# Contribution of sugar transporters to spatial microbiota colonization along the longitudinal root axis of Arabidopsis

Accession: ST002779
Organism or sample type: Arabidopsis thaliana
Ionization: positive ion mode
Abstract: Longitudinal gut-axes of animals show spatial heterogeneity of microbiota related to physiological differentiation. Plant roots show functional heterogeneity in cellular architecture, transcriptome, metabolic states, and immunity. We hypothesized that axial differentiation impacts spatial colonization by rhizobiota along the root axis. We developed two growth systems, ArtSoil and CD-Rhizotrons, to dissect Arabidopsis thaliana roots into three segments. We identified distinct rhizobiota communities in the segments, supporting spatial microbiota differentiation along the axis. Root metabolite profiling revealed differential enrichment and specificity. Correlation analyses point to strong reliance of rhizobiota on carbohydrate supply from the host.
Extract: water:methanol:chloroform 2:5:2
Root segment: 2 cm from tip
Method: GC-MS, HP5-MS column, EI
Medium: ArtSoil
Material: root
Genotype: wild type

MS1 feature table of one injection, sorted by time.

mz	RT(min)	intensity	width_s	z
129.077	18.99	4.2e3	3	-
341.036	19.01	1.0e4	2	1
503.132	19.01	1.2e4	2	1
430.111	19.01	9.8e3	2	-
431.109	19.01	6.2e3	2	1
295.118	19.01	5.3e3	2	1
415.058	19.01	4.5e3	2	1
267.015	19.01	4.3e3	1	1
74.051	19.01	4.0e3	4	-
401.007	19.01	3.7e3	2	1
326.985	19.01	3.2e3	2	-
369.141	19.01	2.9e3	2	-
577.156	19.01	2.4e3	2	1
209.039	19.01	2.3e3	5	1
460.979	19.01	1.8e3	2	-
325.004	19.01	2.5e3	3	-
265.038	19.01	2.4e3	1	-
217.106	19.14	2.3e3	1	-
371.316	19.22	7.7e3	2	1
133.035	19.24	1.9e3	5	-
133.024	19.26	2.0e3	2	-
208.042	19.27	2.5e3	2	-
253.029	19.29	3.0e3	34	1
217.112	19.34	2.6e3	6	-
361.186	19.34	2.9e3	2	1
133.034	19.34	2.0e3	3	-
296.120	19.40	3.4e3	2	-
295.119	19.40	9.9e3	2	-
369.141	19.40	8.7e3	2	1
208.044	19.40	3.6e3	12	-
209.040	19.40	2.5e3	21	1
283.064	19.40	2.2e3	4	-
267.019	19.40	2.0e3	3	-
297.117	19.40	1.9e3	2	1
147.181	19.41	3.8e3	47	1
355.090	19.41	3.2e3	2	-
69.073	19.46	2.1e3	3	-
397.370	19.47	1.1e4	2	1
129.044	19.47	8.1e3	2	-
412.394	19.47	3.7e3	1	1
145.076	19.47	2.5e3	2	-
61.014	19.47	2.3e3	19	-
217.113	19.48	2.1e3	2	-
133.035	19.49	1.9e3	1	-
253.029	19.54	3.4e3	17	-
133.022	19.55	2.2e3	2	-
133.033	19.60	2.0e3	2	-
209.039	19.74	2.2e3	4	-
327.045	19.80	2.1e3	6	-
135.068	19.81	1.9e3	7	-
99.031	19.84	5.2e3	2	-
234.116	19.84	3.6e3	2	-
290.138	19.84	2.3e3	1	-
441.223	19.84	1.4e4	2	1
199.088	19.84	1.4e4	2	1
303.175	19.84	1.4e4	2	-
247.127	19.84	1.4e4	2	1
246.123	19.84	1.4e4	2	-
113.047	19.84	1.4e4	2	-
436.213	19.84	1.3e4	2	-
150.059	19.84	1.3e4	2	-
206.114	19.84	1.2e4	2	-
139.064	19.84	1.2e4	2	-
232.119	19.84	1.2e4	2	-
101.046	19.84	1.2e4	2	-
151.044	19.84	1.1e4	2	-
233.114	19.84	1.1e4	2	-
292.144	19.84	1.1e4	2	-
127.062	19.84	1.1e4	1	-
464.247	19.84	1.0e4	2	1
141.078	19.84	1.0e4	2	-
163.095	19.84	9.8e3	2	1
173.070	19.84	9.3e3	2	-
142.085	19.84	9.0e3	2	-
374.193	19.84	8.3e3	2	-
318.163	19.84	8.1e3	2	-
177.080	19.84	8.1e3	2	-
201.114	19.84	8.0e3	1	-
373.187	19.84	7.8e3	1	-
91.061	19.84	7.4e3	2	-
145.072	19.84	6.9e3	1	-
134.021	19.84	6.8e3	2	-
159.069	19.84	6.6e3	2	-
72.043	19.84	6.4e3	2	-
134.053	19.84	6.3e3	2	-
304.165	19.84	6.3e3	2	-
156.081	19.84	6.2e3	2	-
242.123	19.84	6.0e3	2	-
256.106	19.84	5.9e3	2	-
228.138	19.84	5.9e3	2	-
260.127	19.84	5.8e3	2	-
101.010	19.84	5.4e3	2	-
115.062	19.84	5.2e3	2	-
275.128	19.84	5.0e3	2	-
83.051	19.84	4.7e3	1	-
140.071	19.84	4.6e3	2	-
279.136	19.84	4.5e3	1	-
239.072	19.84	4.5e3	2	1
202.102	19.84	4.4e3	2	-
377.183	19.84	4.3e3	2	-
335.171	19.84	4.3e3	2	1
277.158	19.84	4.3e3	2	-
135.041	19.84	4.3e3	1	-
83.019	19.84	4.3e3	1	-
102.053	19.84	4.2e3	2	-
433.225	19.84	4.0e3	2	1
455.238	19.84	3.9e3	2	-
161.088	19.84	3.9e3	2	-
467.238	19.84	3.7e3	2	1
187.090	19.84	3.5e3	1	-
85.046	19.84	3.4e3	2	-
97.036	19.84	3.1e3	2	-
125.048	19.84	3.0e3	2	-
87.031	19.84	3.0e3	2	-
379.182	19.84	2.9e3	2	-
393.196	19.84	2.7e3	2	-
263.120	19.84	2.6e3	2	-
114.052	19.84	2.6e3	2	-
225.063	19.84	2.5e3	1	-
343.168	19.84	2.5e3	2	-
310.143	19.84	2.4e3	2	-
405.188	19.84	2.4e3	2	-
99.064	19.84	2.3e3	1	-
284.136	19.84	2.3e3	2	-
193.016	19.84	2.1e3	1	-
194.098	19.84	2.0e3	2	-
213.088	19.84	1.9e3	1	-
482.254	19.84	1.9e3	1	-
67.022	19.84	1.8e3	2	-
60.034	19.84	1.8e3	1	-
181.077	19.84	1.2e4	2	1
295.124	19.84	1.0e4	1	-
463.242	19.84	9.8e3	2	-
307.162	19.84	9.4e3	2	1
289.139	19.84	7.8e3	2	-
175.064	19.84	7.4e3	2	-
116.037	19.84	6.3e3	2	-
401.008	19.84	6.2e3	2	1
209.041	19.84	5.1e3	2	-
265.121	19.84	5.0e3	2	-
61.015	19.84	4.7e3	2	-
167.064	19.84	4.5e3	2	-
325.006	19.84	4.2e3	2	-
359.169	19.84	3.8e3	2	-
154.084	19.84	3.8e3	2	-
265.035	19.84	3.7e3	2	-
481.254	19.84	3.4e3	1	-
370.142	19.84	3.1e3	2	-
67.057	19.84	3.1e3	2	-
378.185	19.84	2.9e3	2	-
381.194	19.84	2.9e3	2	1
270.122	19.84	2.8e3	2	-
416.058	19.84	2.7e3	1	-
577.156	19.84	2.6e3	2	-
182.085	19.84	2.6e3	1	-
114.053	19.84	2.5e3	2	-
460.981	19.84	2.4e3	2	-
449.226	19.84	2.3e3	2	-
323.169	19.84	2.3e3	1	-
278.147	19.84	2.3e3	1	-
87.065	19.84	2.2e3	2	-
224.093	19.84	2.2e3	2	-
287.127	19.84	2.1e3	1	-
565.293	19.84	2.1e3	2	-
489.083	19.84	2.0e3	2	-
301.143	19.84	2.0e3	2	-
211.088	19.84	2.0e3	1	-
376.189	19.84	2.0e3	2	-
249.002	19.84	1.9e3	3	-
327.986	19.84	1.8e3	2	-
503.132	19.85	1.3e4	2	1
267.016	19.85	7.9e3	2	1
415.059	19.85	7.0e3	2	1
369.140	19.85	6.2e3	2	-
296.123	19.85	3.5e3	1	-
327.044	19.85	3.3e3	2	-
375.191	19.85	3.2e3	2	-
399.028	19.85	2.8e3	2	-
361.772	19.85	2.7e3	2	-
297.116	19.85	2.3e3	1	-
371.144	19.85	2.3e3	2	-
475.030	19.85	2.1e3	2	-
235.114	19.85	2.0e3	2	-
578.156	19.85	1.8e3	1	-
339.056	19.85	1.9e3	2	-
253.028	19.86	4.5e3	5	-
284.138	19.90	1.9e3	2	-
327.048	19.93	2.3e3	7	-
131.090	19.98	2.3e3	1	-
209.041	19.99	2.4e3	3	-
239.250	19.99	2.0e3	2	1
78.034	19.99	4.8e3	5	-
204.111	19.99	4.0e3	2	-
69.073	19.99	2.1e3	6	-
133.023	20.00	2.5e3	2	-
133.051	20.00	1.8e3	2	-
217.114	20.00	4.1e3	5	-
129.077	20.00	1.8e3	6	-
283.064	20.01	1.9e3	12	-
327.044	20.02	2.1e3	2	-
